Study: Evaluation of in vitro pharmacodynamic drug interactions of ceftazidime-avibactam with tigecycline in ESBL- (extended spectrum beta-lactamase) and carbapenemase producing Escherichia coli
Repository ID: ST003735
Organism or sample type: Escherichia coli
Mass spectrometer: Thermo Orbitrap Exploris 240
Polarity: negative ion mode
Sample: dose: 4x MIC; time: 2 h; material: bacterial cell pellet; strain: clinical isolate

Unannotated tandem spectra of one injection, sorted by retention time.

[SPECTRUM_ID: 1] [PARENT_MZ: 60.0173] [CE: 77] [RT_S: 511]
MZ, intensity [%]
60.0173, 100

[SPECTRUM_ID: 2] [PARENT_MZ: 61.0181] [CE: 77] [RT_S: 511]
MZ, intensity [%]
61.0182, 100

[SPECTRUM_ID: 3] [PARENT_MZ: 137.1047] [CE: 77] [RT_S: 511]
MZ, intensity [%]
48.0344, 4
93.0464, 5
109.9811, 4
137.1047, 100

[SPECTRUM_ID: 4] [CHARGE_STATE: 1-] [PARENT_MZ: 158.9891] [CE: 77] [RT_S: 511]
MZ, intensity [%]
47.1274, 11
51.5074, 11
52.8108, 11
57.5273, 13
59.0140, 100
64.1498, 12
65.2507, 13
66.8313, 11
114.9500, 11
116.9294, 27
118.6622, 12
148.7281, 12
156.7195, 11

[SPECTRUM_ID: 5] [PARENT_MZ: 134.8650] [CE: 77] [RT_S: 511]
MZ, intensity [%]
46.9154, 2
84.0375, 3
92.0257, 4
134.8655, 100

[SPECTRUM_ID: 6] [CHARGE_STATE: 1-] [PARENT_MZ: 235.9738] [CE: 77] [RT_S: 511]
MZ, intensity [%]
51.3529, 11
59.0139, 100
86.6706, 11
94.0587, 12
149.8813, 14

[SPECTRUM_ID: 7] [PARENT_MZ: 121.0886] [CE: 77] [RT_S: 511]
MZ, intensity [%]
58.0762, 7
78.1586, 9
121.0887, 100

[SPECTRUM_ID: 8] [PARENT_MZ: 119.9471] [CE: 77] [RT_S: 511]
MZ, intensity [%]
43.7406, 8
61.9885, 100
69.8506, 9
113.1161, 10

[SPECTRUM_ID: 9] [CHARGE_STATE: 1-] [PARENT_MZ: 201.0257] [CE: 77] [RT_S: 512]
MZ, intensity [%]
59.0139, 100
141.4422, 1
157.0354, 6
201.0259, 8

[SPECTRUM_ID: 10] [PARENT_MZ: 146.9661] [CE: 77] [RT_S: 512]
MZ, intensity [%]
45.9935, 4
61.9884, 100
95.2075, 1

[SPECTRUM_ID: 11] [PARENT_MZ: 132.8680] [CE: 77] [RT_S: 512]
MZ, intensity [%]
41.8013, 2
48.6247, 3
129.8351, 3
132.8681, 100

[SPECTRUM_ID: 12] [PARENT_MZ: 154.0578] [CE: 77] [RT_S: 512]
MZ, intensity [%]
41.0210, 14
47.9995, 100
50.5519, 11
51.1507, 11
53.4853, 12
67.7056, 13
131.5056, 14
